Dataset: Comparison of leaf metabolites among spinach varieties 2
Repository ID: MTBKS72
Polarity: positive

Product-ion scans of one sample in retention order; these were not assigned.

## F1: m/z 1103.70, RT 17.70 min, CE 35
Masse 485.54 Int. 128, Masse 486.53 Int. 172, Masse 487.32 Int. 151, Masse 488.26 Int. 70, Masse 609.34 Int. 115, Masse 647.37 Int. 149, Masse 648.35 Int. 324, Masse 649.29 Int. 237, Masse 665.28 Int. 469, Masse 666.36 Int. 999, Masse 667.40 Int. 681, Masse 893.26 Int. 126, Masse 971.60 Int. 75, Masse 972.39 Int. 84, Masse 1044.45 Int. 112, Masse 1045.51 Int. 443, Masse 1084.76 Int. 120, Masse 1085.74 Int. 375

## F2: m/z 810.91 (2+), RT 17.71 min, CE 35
Masse 666.10 Int. 129, Masse 680.06 Int. 424, Masse 680.92 Int. 56, Masse 722.58 Int. 130, Masse 727.84 Int. 37, Masse 736.61 Int. 999, Masse 737.47 Int. 97, Masse 788.12 Int. 181, Masse 789.01 Int. 34, Masse 793.12 Int. 67, Masse 794.10 Int. 39, Masse 802.10 Int. 48, Masse 994.49 Int. 48, Masse 1065.43 Int. 67, Masse 1164.59 Int. 138, Masse 1165.57 Int. 102, Masse 1221.62 Int. 51, Masse 1222.65 Int. 52

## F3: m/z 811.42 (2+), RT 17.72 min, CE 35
Masse 666.26 Int. 151, Masse 680.21 Int. 517, Masse 681.04 Int. 211, Masse 722.77 Int. 185, Masse 736.48 Int. 520, Masse 737.10 Int. 999, Masse 788.31 Int. 296, Masse 789.04 Int. 66, Masse 793.23 Int. 57, Masse 793.93 Int. 50, Masse 801.82 Int. 55, Masse 995.56 Int. 52, Masse 1065.47 Int. 59, Masse 1066.47 Int. 71, Masse 1164.54 Int. 120, Masse 1165.54 Int. 222, Masse 1166.53 Int. 90, Masse 1222.61 Int. 93

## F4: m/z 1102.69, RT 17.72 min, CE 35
Masse 339.24 Int. 94, Masse 391.34 Int. 59, Masse 485.41 Int. 234, Masse 486.34 Int. 195, Masse 487.41 Int. 68, Masse 607.28 Int. 101, Masse 608.46 Int. 59, Masse 647.24 Int. 200, Masse 648.36 Int. 284, Masse 665.32 Int. 905, Masse 666.27 Int. 999, Masse 892.32 Int. 109, Masse 893.34 Int. 102, Masse 971.46 Int. 66, Masse 989.62 Int. 65, Masse 1044.56 Int. 236, Masse 1083.57 Int. 73, Masse 1084.59 Int. 443

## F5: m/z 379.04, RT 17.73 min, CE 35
Masse 309.98 Int. 280, Masse 311.00 Int. 999

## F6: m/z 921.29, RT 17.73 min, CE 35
Masse 371.47 Int. 409, Masse 431.03 Int. 158, Masse 536.97 Int. 430, Masse 548.71 Int. 114, Masse 654.67 Int. 452, Masse 677.96 Int. 115, Masse 698.09 Int. 415, Masse 739.62 Int. 203, Masse 791.76 Int. 451, Masse 837.31 Int. 999, Masse 839.05 Int. 578, Masse 861.56 Int. 379, Masse 867.10 Int. 198, Masse 876.48 Int. 919, Masse 886.03 Int. 350, Masse 887.13 Int. 136, Masse 888.79 Int. 364, Masse 903.15 Int. 374

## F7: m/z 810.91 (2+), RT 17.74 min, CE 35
Masse 665.87 Int. 65, Masse 666.67 Int. 50, Masse 680.08 Int. 420, Masse 680.91 Int. 43, Masse 722.58 Int. 124, Masse 727.55 Int. 31, Masse 736.67 Int. 999, Masse 787.90 Int. 110, Masse 788.71 Int. 79, Masse 793.68 Int. 70, Masse 801.68 Int. 36, Masse 1065.45 Int. 52, Masse 1066.62 Int. 36, Masse 1164.58 Int. 142, Masse 1165.56 Int. 71, Masse 1221.65 Int. 51, Masse 1222.66 Int. 35

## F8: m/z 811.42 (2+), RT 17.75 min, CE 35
Masse 666.13 Int. 136, Masse 680.14 Int. 444, Masse 680.89 Int. 75, Masse 722.73 Int. 111, Masse 736.65 Int. 999, Masse 737.56 Int. 186, Masse 788.26 Int. 155, Masse 793.25 Int. 61, Masse 794.00 Int. 82, Masse 801.74 Int. 65, Masse 994.46 Int. 44, Masse 1065.53 Int. 62, Masse 1066.54 Int. 49, Masse 1164.57 Int. 161, Masse 1165.55 Int. 110, Masse 1166.54 Int. 41, Masse 1221.60 Int. 53, Masse 1222.57 Int. 54

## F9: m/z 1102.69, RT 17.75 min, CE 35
Masse 339.27 Int. 84, Masse 485.33 Int. 188, Masse 486.29 Int. 182, Masse 514.39 Int. 60, Masse 607.44 Int. 119, Masse 608.36 Int. 92, Masse 647.27 Int. 316, Masse 648.38 Int. 303, Masse 665.29 Int. 852, Masse 666.31 Int. 999, Masse 892.44 Int. 126, Masse 971.51 Int. 74, Masse 989.34 Int. 57, Masse 1043.76 Int. 100, Masse 1044.51 Int. 276, Masse 1074.64 Int. 63, Masse 1083.56 Int. 65, Masse 1084.52 Int. 459

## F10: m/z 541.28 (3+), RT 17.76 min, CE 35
Masse 347.24 Int. 55, Masse 491.36 Int. 60, Masse 498.02 Int. 43, Masse 509.88 Int. 88, Masse 525.88 Int. 46, Masse 680.52 Int. 47, Masse 736.91 Int. 999

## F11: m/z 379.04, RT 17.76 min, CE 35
Masse 309.98 Int. 300, Masse 310.98 Int. 999

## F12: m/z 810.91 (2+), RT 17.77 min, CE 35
Masse 666.06 Int. 243, Masse 680.04 Int. 750, Masse 680.98 Int. 90, Masse 722.58 Int. 190, Masse 736.37 Int. 999, Masse 737.01 Int. 749, Masse 788.09 Int. 270, Masse 788.83 Int. 57, Masse 792.93 Int. 71, Masse 793.71 Int. 97, Masse 801.70 Int. 56, Masse 994.46 Int. 70, Masse 1065.54 Int. 130, Masse 1066.58 Int. 62, Masse 1164.58 Int. 271, Masse 1165.61 Int. 144, Masse 1221.65 Int. 113, Masse 1222.66 Int. 80

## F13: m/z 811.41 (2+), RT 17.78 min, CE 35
Masse 666.23 Int. 98, Masse 680.23 Int. 509, Masse 681.08 Int. 98, Masse 722.78 Int. 116, Masse 736.74 Int. 999, Masse 737.42 Int. 233, Masse 788.26 Int. 170, Masse 789.08 Int. 60, Masse 793.56 Int. 90, Masse 794.51 Int. 34, Masse 801.97 Int. 51, Masse 995.56 Int. 39, Masse 1065.48 Int. 50, Masse 1066.50 Int. 49, Masse 1164.48 Int. 79, Masse 1165.51 Int. 140, Masse 1166.62 Int. 38, Masse 1222.56 Int. 56

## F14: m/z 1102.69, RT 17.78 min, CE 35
Masse 339.23 Int. 52, Masse 485.29 Int. 236, Masse 486.26 Int. 244, Masse 487.27 Int. 66, Masse 607.34 Int. 87, Masse 608.27 Int. 50, Masse 647.39 Int. 307, Masse 648.30 Int. 233, Masse 665.35 Int. 999, Masse 666.29 Int. 804, Masse 891.63 Int. 64, Masse 892.53 Int. 154, Masse 893.43 Int. 64, Masse 971.57 Int. 60, Masse 1043.44 Int. 108, Masse 1044.58 Int. 289, Masse 1083.70 Int. 216, Masse 1084.71 Int. 305

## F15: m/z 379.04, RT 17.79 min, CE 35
Masse 310.13 Int. 376, Masse 311.03 Int. 999

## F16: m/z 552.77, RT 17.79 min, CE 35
Masse 364.48 Int. 488, Masse 424.24 Int. 365, Masse 451.70 Int. 353, Masse 460.63 Int. 697, Masse 466.77 Int. 576, Masse 467.97 Int. 684, Masse 473.98 Int. 360, Masse 489.76 Int. 450, Masse 495.44 Int. 590, Masse 499.02 Int. 429, Masse 509.20 Int. 359, Masse 517.46 Int. 401, Masse 529.32 Int. 999, Masse 529.94 Int. 379, Masse 534.21 Int. 557, Masse 535.28 Int. 407, Masse 538.34 Int. 891, Masse 541.81 Int. 698

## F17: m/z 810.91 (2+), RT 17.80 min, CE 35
Masse 666.08 Int. 103, Masse 679.89 Int. 295, Masse 680.51 Int. 239, Masse 722.71 Int. 92, Masse 727.69 Int. 43, Masse 736.60 Int. 999, Masse 737.43 Int. 106, Masse 788.18 Int. 171, Masse 793.65 Int. 74, Masse 801.80 Int. 36, Masse 1065.52 Int. 73, Masse 1066.58 Int. 36, Masse 1164.53 Int. 159, Masse 1165.59 Int. 74, Masse 1221.62 Int. 65, Masse 1222.60 Int. 36

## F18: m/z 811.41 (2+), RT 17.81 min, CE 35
Masse 666.07 Int. 56, Masse 680.22 Int. 579, Masse 681.11 Int. 125, Masse 722.56 Int. 57, Masse 723.20 Int. 104, Masse 727.71 Int. 58, Masse 736.40 Int. 298, Masse 737.05 Int. 999, Masse 788.49 Int. 271, Masse 793.24 Int. 52, Masse 793.96 Int. 85, Masse 802.07 Int. 48, Masse 1065.50 Int. 72, Masse 1066.49 Int. 76, Masse 1164.51 Int. 107, Masse 1165.55 Int. 209, Masse 1166.58 Int. 56, Masse 1222.72 Int. 54

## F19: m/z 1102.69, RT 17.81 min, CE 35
Masse 339.22 Int. 62, Masse 485.24 Int. 143, Masse 486.30 Int. 187, Masse 487.30 Int. 64, Masse 504.23 Int. 49, Masse 607.28 Int. 105, Masse 608.36 Int. 84, Masse 647.37 Int. 239, Masse 648.31 Int. 207, Masse 665.24 Int. 767, Masse 666.26 Int. 999, Masse 892.52 Int. 105, Masse 893.41 Int. 63, Masse 971.59 Int. 67, Masse 1043.52 Int. 71, Masse 1044.49 Int. 230, Masse 1083.94 Int. 159, Masse 1084.73 Int. 299

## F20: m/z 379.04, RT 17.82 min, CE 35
Masse 310.13 Int. 358, Masse 311.03 Int. 999

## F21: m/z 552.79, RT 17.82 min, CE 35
Masse 420.52 Int. 396, Masse 425.53 Int. 277, Masse 426.43 Int. 290, Masse 439.35 Int. 210, Masse 451.49 Int. 481, Masse 456.96 Int. 388, Masse 460.77 Int. 369, Masse 466.23 Int. 511, Masse 468.17 Int. 303, Masse 490.29 Int. 245, Masse 495.28 Int. 443, Masse 498.62 Int. 303, Masse 527.66 Int. 406, Masse 529.91 Int. 501, Masse 533.66 Int. 728, Masse 536.49 Int. 294, Masse 538.70 Int. 249, Masse 542.03 Int. 999

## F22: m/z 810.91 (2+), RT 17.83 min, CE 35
Masse 456.32 Int. 48, Masse 666.07 Int. 138, Masse 680.01 Int. 643, Masse 680.91 Int. 97, Masse 722.57 Int. 178, Masse 727.63 Int. 54, Masse 736.38 Int. 999, Masse 737.03 Int. 619, Masse 788.08 Int. 308, Masse 793.20 Int. 131, Masse 794.12 Int. 48, Masse 801.86 Int. 78, Masse 1065.54 Int. 133, Masse 1066.64 Int. 49, Masse 1164.57 Int. 247, Masse 1165.55 Int. 122, Masse 1221.56 Int. 116, Masse 1222.55 Int. 72

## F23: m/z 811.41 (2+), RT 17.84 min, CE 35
Masse 666.20 Int. 116, Masse 679.93 Int. 238, Masse 680.57 Int. 357, Masse 681.59 Int. 42, Masse 722.85 Int. 83, Masse 736.77 Int. 999, Masse 737.53 Int. 265, Masse 788.32 Int. 159, Masse 789.05 Int. 82, Masse 793.55 Int. 127, Masse 801.85 Int. 59, Masse 1065.47 Int. 43, Masse 1066.51 Int. 62, Masse 1164.51 Int. 94, Masse 1165.50 Int. 191, Masse 1166.58 Int. 42, Masse 1221.53 Int. 69, Masse 1222.56 Int. 60

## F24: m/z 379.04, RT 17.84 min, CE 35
Masse 309.99 Int. 327, Masse 310.99 Int. 999

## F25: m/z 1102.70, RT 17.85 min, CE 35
Masse 339.37 Int. 55, Masse 485.31 Int. 212, Masse 486.34 Int. 152, Masse 487.21 Int. 58, Masse 504.37 Int. 50, Masse 599.31 Int. 43, Masse 607.26 Int. 73, Masse 608.34 Int. 112, Masse 647.35 Int. 191, Masse 648.27 Int. 223, Masse 665.28 Int. 788, Masse 666.29 Int. 999, Masse 874.88 Int. 53, Masse 892.33 Int. 63, Masse 893.39 Int. 70, Masse 1044.47 Int. 270, Masse 1083.55 Int. 59, Masse 1084.70 Int. 516

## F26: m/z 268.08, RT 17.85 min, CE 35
Masse 222.04 Int. 999, Masse 249.97 Int. 811

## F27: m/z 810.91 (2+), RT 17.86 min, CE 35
Masse 665.93 Int. 142, Masse 666.65 Int. 59, Masse 680.13 Int. 847, Masse 722.61 Int. 216, Masse 728.23 Int. 50, Masse 736.31 Int. 864, Masse 737.00 Int. 999, Masse 788.18 Int. 335, Masse 793.51 Int. 147, Masse 801.58 Int. 86, Masse 994.41 Int. 72, Masse 1065.53 Int. 110, Masse 1066.64 Int. 77, Masse 1164.55 Int. 321, Masse 1165.54 Int. 161, Masse 1166.44 Int. 43, Masse 1221.53 Int. 93, Masse 1222.67 Int. 80

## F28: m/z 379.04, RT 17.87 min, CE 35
Masse 310.15 Int. 417, Masse 311.01 Int. 999

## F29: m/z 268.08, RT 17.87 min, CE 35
Masse 222.10 Int. 999, Masse 249.98 Int. 787

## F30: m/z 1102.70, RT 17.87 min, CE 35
Masse 339.31 Int. 94, Masse 485.41 Int. 291, Masse 486.42 Int. 219, Masse 487.33 Int. 72, Masse 504.26 Int. 56, Masse 607.25 Int. 108, Masse 647.34 Int. 264, Masse 648.37 Int. 284, Masse 665.31 Int. 999, Masse 666.28 Int. 809, Masse 891.60 Int. 63, Masse 892.49 Int. 156, Masse 893.27 Int. 62, Masse 971.45 Int. 68, Masse 1043.63 Int. 111, Masse 1044.47 Int. 256, Masse 1083.76 Int. 212, Masse 1084.73 Int. 440

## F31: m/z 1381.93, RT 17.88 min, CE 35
Masse 1201.45 Int. 197, Masse 1292.21 Int. 363, Masse 1330.76 Int. 650, Masse 1353.34 Int. 999

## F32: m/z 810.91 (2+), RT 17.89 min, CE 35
Masse 665.82 Int. 59, Masse 666.48 Int. 98, Masse 680.05 Int. 508, Masse 680.89 Int. 60, Masse 722.55 Int. 123, Masse 727.58 Int. 34, Masse 736.59 Int. 999, Masse 737.44 Int. 98, Masse 788.09 Int. 180, Masse 788.93 Int. 37, Masse 793.28 Int. 98, Masse 793.90 Int. 35, Masse 994.43 Int. 36, Masse 1065.46 Int. 84, Masse 1066.46 Int. 49, Masse 1164.53 Int. 160, Masse 1165.65 Int. 87, Masse 1221.52 Int. 82

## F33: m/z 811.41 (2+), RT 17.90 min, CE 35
Masse 666.20 Int. 103, Masse 679.94 Int. 189, Masse 680.58 Int. 335, Masse 722.66 Int. 96, Masse 736.73 Int. 999, Masse 737.55 Int. 235, Masse 788.47 Int. 151, Masse 793.79 Int. 94, Masse 802.39 Int. 36, Masse 1065.48 Int. 67, Masse 1066.49 Int. 58, Masse 1164.62 Int. 117, Masse 1165.59 Int. 136, Masse 1166.59 Int. 32, Masse 1221.60 Int. 40, Masse 1222.68 Int. 33

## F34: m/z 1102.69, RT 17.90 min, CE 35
Masse 339.23 Int. 75, Masse 485.26 Int. 263, Masse 486.33 Int. 156, Masse 487.26 Int. 83, Masse 504.43 Int. 68, Masse 607.33 Int. 107, Masse 647.29 Int. 333, Masse 648.37 Int. 254, Masse 665.25 Int. 965, Masse 666.30 Int. 999, Masse 892.51 Int. 134, Masse 893.50 Int. 78, Masse 970.63 Int. 58, Masse 971.53 Int. 106, Masse 1043.41 Int. 57, Masse 1044.47 Int. 349, Masse 1083.91 Int. 125, Masse 1084.69 Int. 329

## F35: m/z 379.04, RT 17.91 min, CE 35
Masse 310.00 Int. 308, Masse 310.98 Int. 999

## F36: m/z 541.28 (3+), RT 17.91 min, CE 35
Masse 491.62 Int. 115, Masse 498.02 Int. 60, Masse 510.04 Int. 64, Masse 525.94 Int. 121, Masse 529.71 Int. 31, Masse 680.27 Int. 36, Masse 736.79 Int. 999, Masse 737.53 Int. 256

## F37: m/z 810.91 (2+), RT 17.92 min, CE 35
Masse 665.89 Int. 141, Masse 666.60 Int. 84, Masse 680.09 Int. 852, Masse 680.98 Int. 58, Masse 722.64 Int. 160, Masse 727.76 Int. 61, Masse 736.41 Int. 999, Masse 737.04 Int. 752, Masse 788.09 Int. 292, Masse 792.90 Int. 63, Masse 793.65 Int. 102, Masse 801.84 Int. 81, Masse 1065.56 Int. 147, Masse 1066.55 Int. 65, Masse 1164.60 Int. 304, Masse 1165.60 Int. 159, Masse 1221.57 Int. 139, Masse 1222.60 Int. 52

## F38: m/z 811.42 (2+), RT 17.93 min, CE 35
Masse 666.08 Int. 164, Masse 667.13 Int. 53, Masse 680.09 Int. 569, Masse 680.98 Int. 118, Masse 722.49 Int. 98, Masse 723.28 Int. 109, Masse 736.31 Int. 638, Masse 737.10 Int. 999, Masse 788.20 Int. 239, Masse 788.96 Int. 50, Masse 793.14 Int. 121, Masse 801.71 Int. 105, Masse 1065.46 Int. 78, Masse 1066.45 Int. 63, Masse 1164.56 Int. 199, Masse 1165.50 Int. 148, Masse 1221.56 Int. 89, Masse 1222.60 Int. 60

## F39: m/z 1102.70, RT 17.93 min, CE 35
Masse 485.33 Int. 289, Masse 486.30 Int. 154, Masse 514.35 Int. 59, Masse 607.31 Int. 87, Masse 608.34 Int. 80, Masse 647.31 Int. 348, Masse 648.46 Int. 274, Masse 665.31 Int. 999, Masse 666.32 Int. 804, Masse 746.28 Int. 63, Masse 891.45 Int. 64, Masse 892.38 Int. 116, Masse 893.38 Int. 61, Masse 971.43 Int. 73, Masse 1043.53 Int. 158, Masse 1044.49 Int. 171, Masse 1083.66 Int. 208, Masse 1084.68 Int. 402

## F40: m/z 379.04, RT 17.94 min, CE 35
Masse 309.99 Int. 327, Masse 311.00 Int. 999

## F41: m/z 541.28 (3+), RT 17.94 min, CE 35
Masse 426.12 Int. 36, Masse 491.41 Int. 130, Masse 492.02 Int. 40, Masse 510.10 Int. 86, Masse 525.80 Int. 51, Masse 736.82 Int. 999, Masse 737.49 Int. 463

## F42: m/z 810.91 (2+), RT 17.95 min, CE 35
Masse 665.92 Int. 200, Masse 680.06 Int. 858, Masse 680.87 Int. 81, Masse 722.46 Int. 169, Masse 723.19 Int. 120, Masse 736.36 Int. 999, Masse 737.01 Int. 837, Masse 787.92 Int. 181, Masse 788.56 Int. 162, Masse 793.36 Int. 182, Masse 794.17 Int. 61, Masse 801.75 Int. 62, Masse 1065.49 Int. 144, Masse 1066.52 Int. 66, Masse 1164.58 Int. 287, Masse 1165.59 Int. 153, Masse 1221.62 Int. 101, Masse 1222.69 Int. 64

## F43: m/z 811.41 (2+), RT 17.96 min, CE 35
Masse 666.16 Int. 110, Masse 667.06 Int. 78, Masse 680.21 Int. 538, Masse 681.07 Int. 114, Masse 722.84 Int. 134, Masse 723.70 Int. 46, Masse 736.71 Int. 999, Masse 737.50 Int. 291, Masse 787.95 Int. 81, Masse 788.61 Int. 183, Masse 793.80 Int. 144, Masse 802.09 Int. 74, Masse 1065.50 Int. 53, Masse 1066.49 Int. 84, Masse 1164.51 Int. 85, Masse 1165.57 Int. 173, Masse 1166.58 Int. 65, Masse 1222.61 Int. 73

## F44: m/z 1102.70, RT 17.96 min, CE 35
Masse 339.15 Int. 80, Masse 485.23 Int. 235, Masse 486.23 Int. 185, Masse 504.22 Int. 60, Masse 607.32 Int. 113, Masse 608.41 Int. 79, Masse 647.30 Int. 272, Masse 648.28 Int. 303, Masse 665.28 Int. 894, Masse 666.34 Int. 999, Masse 892.60 Int. 122, Masse 893.54 Int. 51, Masse 971.49 Int. 91, Masse 1043.40 Int. 65, Masse 1044.40 Int. 265, Masse 1074.50 Int. 64, Masse 1083.73 Int. 87, Masse 1084.53 Int. 442

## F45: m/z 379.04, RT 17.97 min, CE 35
Masse 310.01 Int. 323, Masse 310.99 Int. 999

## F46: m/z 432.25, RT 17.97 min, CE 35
Masse 152.12 Int. 34, Masse 186.07 Int. 60, Masse 198.22 Int. 59, Masse 214.04 Int. 59, Masse 215.08 Int. 141, Masse 232.12 Int. 999, Masse 315.08 Int. 176, Masse 386.11 Int. 51, Masse 387.15 Int. 44, Masse 414.20 Int. 282, Masse 415.13 Int. 228

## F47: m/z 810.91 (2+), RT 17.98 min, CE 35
Masse 308.27 Int. 49, Masse 666.09 Int. 211, Masse 679.81 Int. 456, Masse 680.48 Int. 383, Masse 722.49 Int. 153, Masse 723.18 Int. 94, Masse 727.72 Int. 70, Masse 736.39 Int. 999, Masse 737.05 Int. 717, Masse 788.12 Int. 223, Masse 793.13 Int. 129, Masse 801.64 Int. 54, Masse 994.42 Int. 72, Masse 1065.49 Int. 87, Masse 1164.55 Int. 229, Masse 1165.58 Int. 143, Masse 1221.60 Int. 104, Masse 1222.57 Int. 47

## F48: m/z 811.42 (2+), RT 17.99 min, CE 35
Masse 666.24 Int. 141, Masse 679.83 Int. 170, Masse 680.54 Int. 473, Masse 681.42 Int. 73, Masse 722.89 Int. 160, Masse 727.98 Int. 76, Masse 736.72 Int. 999, Masse 737.51 Int. 293, Masse 787.80 Int. 59, Masse 788.61 Int. 209, Masse 793.55 Int. 126, Masse 1065.61 Int. 54, Masse 1066.60 Int. 61, Masse 1164.63 Int. 149, Masse 1165.60 Int. 177, Masse 1166.60 Int. 54, Masse 1221.68 Int. 52, Masse 1222.67 Int. 85

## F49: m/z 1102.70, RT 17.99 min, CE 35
Masse 339.21 Int. 77, Masse 485.36 Int. 188, Masse 486.28 Int. 160, Masse 536.28 Int. 50, Masse 607.34 Int. 132, Masse 608.31 Int. 79, Masse 647.33 Int. 238, Masse 648.31 Int. 236, Masse 665.28 Int. 999, Masse 666.39 Int. 758, Masse 746.59 Int. 79, Masse 892.45 Int. 94, Masse 893.41 Int. 80, Masse 1043.30 Int. 66, Masse 1044.51 Int. 301, Masse 1074.57 Int. 43, Masse 1083.58 Int. 157, Masse 1084.65 Int. 380

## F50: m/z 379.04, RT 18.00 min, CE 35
Masse 309.99 Int. 297, Masse 310.99 Int. 999

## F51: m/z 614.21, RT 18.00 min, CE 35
Masse 341.27 Int. 171, Masse 399.18 Int. 369, Masse 400.22 Int. 295, Masse 449.35 Int. 190, Masse 450.30 Int. 415, Masse 452.39 Int. 320, Masse 531.21 Int. 146, Masse 532.35 Int. 292, Masse 539.47 Int. 380, Masse 546.28 Int. 336, Masse 553.42 Int. 204, Masse 555.30 Int. 156, Masse 579.31 Int. 206, Masse 581.58 Int. 247, Masse 591.19 Int. 344, Masse 596.65 Int. 999, Masse 598.84 Int. 275, Masse 605.03 Int. 184

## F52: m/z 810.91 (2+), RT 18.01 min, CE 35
Masse 666.07 Int. 106, Masse 680.06 Int. 492, Masse 680.95 Int. 46, Masse 722.70 Int. 129, Masse 727.72 Int. 36, Masse 736.59 Int. 999, Masse 737.47 Int. 77, Masse 788.11 Int. 148, Masse 793.17 Int. 57, Masse 793.87 Int. 36, Masse 801.75 Int. 32, Masse 994.42 Int. 30, Masse 1065.47 Int. 61, Masse 1066.46 Int. 39, Masse 1164.55 Int. 174, Masse 1165.56 Int. 90, Masse 1221.54 Int. 71, Masse 1222.56 Int. 48

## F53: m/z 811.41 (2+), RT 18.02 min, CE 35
Masse 666.30 Int. 112, Masse 667.01 Int. 50, Masse 680.23 Int. 519, Masse 681.03 Int. 168, Masse 723.13 Int. 177, Masse 728.52 Int. 40, Masse 736.80 Int. 999, Masse 737.51 Int. 272, Masse 788.54 Int. 252, Masse 793.38 Int. 44, Masse 794.08 Int. 95, Masse 802.13 Int. 66, Masse 1066.42 Int. 80, Masse 1164.52 Int. 89, Masse 1165.60 Int. 218, Masse 1166.53 Int. 79, Masse 1221.62 Int. 47, Masse 1222.60 Int. 93

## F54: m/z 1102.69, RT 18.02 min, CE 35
Masse 485.32 Int. 198, Masse 486.33 Int. 191, Masse 504.29 Int. 65, Masse 536.38 Int. 57, Masse 607.33 Int. 82, Masse 608.45 Int. 88, Masse 647.29 Int. 307, Masse 648.37 Int. 245, Masse 665.30 Int. 999, Masse 666.30 Int. 831, Masse 892.53 Int. 97, Masse 970.73 Int. 62, Masse 971.57 Int. 77, Masse 989.47 Int. 55, Masse 1043.46 Int. 101, Masse 1044.41 Int. 222, Masse 1083.72 Int. 179, Masse 1084.63 Int. 357

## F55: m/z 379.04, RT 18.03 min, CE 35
Masse 310.14 Int. 418, Masse 311.03 Int. 999

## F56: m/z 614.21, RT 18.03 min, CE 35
Masse 177.03 Int. 110, Masse 399.38 Int. 256, Masse 400.33 Int. 357, Masse 401.31 Int. 112, Masse 448.37 Int. 225, Masse 449.30 Int. 188, Masse 450.38 Int. 171, Masse 451.40 Int. 137, Masse 452.25 Int. 621, Masse 456.48 Int. 180, Masse 481.15 Int. 211, Masse 524.63 Int. 115, Masse 530.95 Int. 208, Masse 539.28 Int. 156, Masse 566.88 Int. 346, Masse 590.93 Int. 598, Masse 596.47 Int. 999, Masse 604.64 Int. 209

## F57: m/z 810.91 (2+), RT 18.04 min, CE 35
Masse 666.09 Int. 112, Masse 679.82 Int. 277, Masse 680.47 Int. 254, Masse 722.68 Int. 96, Masse 727.60 Int. 42, Masse 736.59 Int. 999, Masse 737.45 Int. 99, Masse 787.87 Int. 127, Masse 788.69 Int. 92, Masse 793.09 Int. 64, Masse 801.72 Int. 47, Masse 994.42 Int. 53, Masse 1065.43 Int. 77, Masse 1066.53 Int. 46, Masse 1164.51 Int. 143, Masse 1165.59 Int. 71, Masse 1221.59 Int. 61, Masse 1222.68 Int. 33

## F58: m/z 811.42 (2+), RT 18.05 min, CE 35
Masse 666.15 Int. 126, Masse 680.16 Int. 475, Masse 680.98 Int. 100, Masse 722.78 Int. 97, Masse 727.68 Int. 56, Masse 736.66 Int. 999, Masse 737.48 Int. 227, Masse 787.81 Int. 82, Masse 788.42 Int. 114, Masse 789.13 Int. 55, Masse 793.25 Int. 82, Masse 801.82 Int. 66, Masse 1065.50 Int. 58, Masse 1066.49 Int. 51, Masse 1164.55 Int. 109, Masse 1165.52 Int. 130, Masse 1166.58 Int. 55, Masse 1221.58 Int. 47

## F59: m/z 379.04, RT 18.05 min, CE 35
Masse 310.13 Int. 371, Masse 311.03 Int. 999

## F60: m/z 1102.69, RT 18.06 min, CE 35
Masse 339.11 Int. 83, Masse 485.26 Int. 224, Masse 486.30 Int. 223, Masse 607.36 Int. 144, Masse 608.45 Int. 66, Masse 647.26 Int. 324, Masse 648.40 Int. 300, Masse 665.31 Int. 999, Masse 666.35 Int. 871, Masse 746.40 Int. 67, Masse 892.44 Int. 142, Masse 893.43 Int. 83, Masse 971.49 Int. 69, Masse 989.53 Int. 74, Masse 1043.93 Int. 120, Masse 1044.59 Int. 208, Masse 1083.74 Int. 103, Masse 1084.66 Int. 413

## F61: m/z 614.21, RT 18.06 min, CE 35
Masse 399.38 Int. 419, Masse 400.24 Int. 198, Masse 401.26 Int. 374, Masse 438.51 Int. 252, Masse 451.21 Int. 501, Masse 452.39 Int. 639, Masse 482.85 Int. 254, Masse 526.63 Int. 341, Masse 530.00 Int. 262, Masse 539.27 Int. 200, Masse 539.94 Int. 238, Masse 562.19 Int. 327, Masse 567.12 Int. 469, Masse 581.35 Int. 243, Masse 596.24 Int. 999, Masse 597.38 Int. 414, Masse 601.54 Int. 269, Masse 604.61 Int. 559

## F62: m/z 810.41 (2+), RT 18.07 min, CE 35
Masse 666.06 Int. 149, Masse 680.06 Int. 498, Masse 680.98 Int. 64, Masse 722.66 Int. 130, Masse 728.18 Int. 37, Masse 736.61 Int. 999, Masse 737.44 Int. 82, Masse 787.88 Int. 106, Masse 788.65 Int. 123, Masse 793.18 Int. 103, Masse 794.29 Int. 34, Masse 994.40 Int. 37, Masse 1065.49 Int. 65, Masse 1066.47 Int. 44, Masse 1164.53 Int. 175, Masse 1165.61 Int. 102, Masse 1221.55 Int. 53, Masse 1222.55 Int. 36

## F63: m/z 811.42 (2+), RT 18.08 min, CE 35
Masse 666.12 Int. 123, Masse 679.83 Int. 211, Masse 680.55 Int. 354, Masse 681.53 Int. 47, Masse 723.05 Int. 120, Masse 736.70 Int. 999, Masse 737.48 Int. 270, Masse 787.90 Int. 79, Masse 788.59 Int. 196, Masse 793.27 Int. 63, Masse 794.06 Int. 59, Masse 802.14 Int. 51, Masse 1065.42 Int. 52, Masse 1066.48 Int. 51, Masse 1164.51 Int. 137, Masse 1165.52 Int. 104, Masse 1221.55 Int. 63, Masse 1222.54 Int. 59

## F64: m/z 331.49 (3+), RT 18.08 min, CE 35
Masse 306.40 Int. 85, Masse 307.11 Int. 34, Masse 315.67 Int. 208, Masse 316.38 Int. 464, Masse 322.27 Int. 246, Masse 396.74 Int. 108, Masse 397.40 Int. 42, Masse 424.43 Int. 162, Masse 437.40 Int. 33, Masse 438.36 Int. 156, Masse 446.84 Int. 31, Masse 447.48 Int. 325, Masse 452.46 Int. 38, Masse 461.21 Int. 999, Masse 461.83 Int. 353, Masse 475.37 Int. 285

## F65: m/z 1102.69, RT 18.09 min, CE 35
Masse 339.17 Int. 88, Masse 485.38 Int. 249, Masse 486.40 Int. 239, Masse 487.29 Int. 61, Masse 607.41 Int. 113, Masse 608.38 Int. 70, Masse 647.34 Int. 265, Masse 648.30 Int. 280, Masse 665.31 Int. 885, Masse 666.35 Int. 999, Masse 892.38 Int. 127, Masse 893.32 Int. 99, Masse 971.40 Int. 89, Masse 989.46 Int. 84, Masse 1043.71 Int. 148, Masse 1044.56 Int. 295, Masse 1074.40 Int. 73, Masse 1084.59 Int. 539

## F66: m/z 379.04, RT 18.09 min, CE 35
Masse 310.01 Int. 317, Masse 311.05 Int. 999

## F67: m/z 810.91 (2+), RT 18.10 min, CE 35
Masse 666.12 Int. 127, Masse 680.10 Int. 422, Masse 681.00 Int. 39, Masse 722.69 Int. 127, Masse 727.78 Int. 49, Masse 736.61 Int. 999, Masse 737.45 Int. 95, Masse 788.20 Int. 201, Masse 793.34 Int. 58, Masse 793.95 Int. 32, Masse 994.47 Int. 37, Masse 1065.55 Int. 82, Masse 1164.61 Int. 165, Masse 1165.63 Int. 103, Masse 1221.57 Int. 75, Masse 1222.61 Int. 42

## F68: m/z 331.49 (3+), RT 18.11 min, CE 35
Masse 306.45 Int. 67, Masse 316.14 Int. 513, Masse 322.31 Int. 221, Masse 396.71 Int. 85, Masse 397.46 Int. 35, Masse 424.20 Int. 98, Masse 424.80 Int. 48, Masse 437.71 Int. 40, Masse 438.45 Int. 122, Masse 447.47 Int. 267, Masse 453.01 Int. 36, Masse 461.41 Int. 999, Masse 475.40 Int. 237

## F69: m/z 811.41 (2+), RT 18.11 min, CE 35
Masse 666.21 Int. 171, Masse 667.19 Int. 61, Masse 679.82 Int. 106, Masse 680.54 Int. 594, Masse 722.74 Int. 104, Masse 723.41 Int. 64, Masse 728.02 Int. 50, Masse 736.83 Int. 999, Masse 737.61 Int. 336, Masse 788.42 Int. 217, Masse 789.24 Int. 49, Masse 793.82 Int. 171, Masse 802.25 Int. 51, Masse 995.41 Int. 40, Masse 1164.58 Int. 98, Masse 1165.56 Int. 163, Masse 1166.57 Int. 91, Masse 1222.60 Int. 81

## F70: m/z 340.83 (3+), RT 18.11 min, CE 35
Masse 325.69 Int. 190, Masse 331.77 Int. 76, Masse 402.92 Int. 41, Masse 438.50 Int. 83, Masse 447.41 Int. 31, Masse 452.40 Int. 91, Masse 461.41 Int. 999, Masse 475.22 Int. 57, Masse 476.01 Int. 30

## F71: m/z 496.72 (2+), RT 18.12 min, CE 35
Masse 410.45 Int. 74, Masse 415.76 Int. 38, Masse 424.21 Int. 683, Masse 424.83 Int. 241, Masse 433.18 Int. 31, Masse 438.34 Int. 999, Masse 447.43 Int. 481, Masse 473.97 Int. 253, Masse 483.05 Int. 42, Masse 487.86 Int. 159

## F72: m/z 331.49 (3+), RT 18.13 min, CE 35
Masse 306.19 Int. 77, Masse 306.87 Int. 76, Masse 309.63 Int. 31, Masse 316.16 Int. 492, Masse 322.35 Int. 227, Masse 396.78 Int. 111, Masse 397.41 Int. 31, Masse 424.15 Int. 56, Masse 438.50 Int. 102, Masse 447.42 Int. 306, Masse 461.40 Int. 999, Masse 475.39 Int. 228

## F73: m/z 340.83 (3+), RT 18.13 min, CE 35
Masse 325.68 Int. 205, Masse 331.81 Int. 54, Masse 438.13 Int. 67, Masse 452.38 Int. 61, Masse 461.46 Int. 999, Masse 475.33 Int. 111

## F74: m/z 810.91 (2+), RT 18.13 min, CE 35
Masse 665.90 Int. 92, Masse 666.53 Int. 72, Masse 680.09 Int. 448, Masse 680.96 Int. 53, Masse 722.59 Int. 109, Masse 728.12 Int. 61, Masse 736.60 Int. 999, Masse 737.47 Int. 100, Masse 788.10 Int. 155, Masse 793.24 Int. 83, Masse 794.02 Int. 37, Masse 994.37 Int. 38, Masse 1065.52 Int. 65, Masse 1066.54 Int. 39, Masse 1164.57 Int. 160, Masse 1165.65 Int. 93, Masse 1221.61 Int. 49, Masse 1222.62 Int. 38
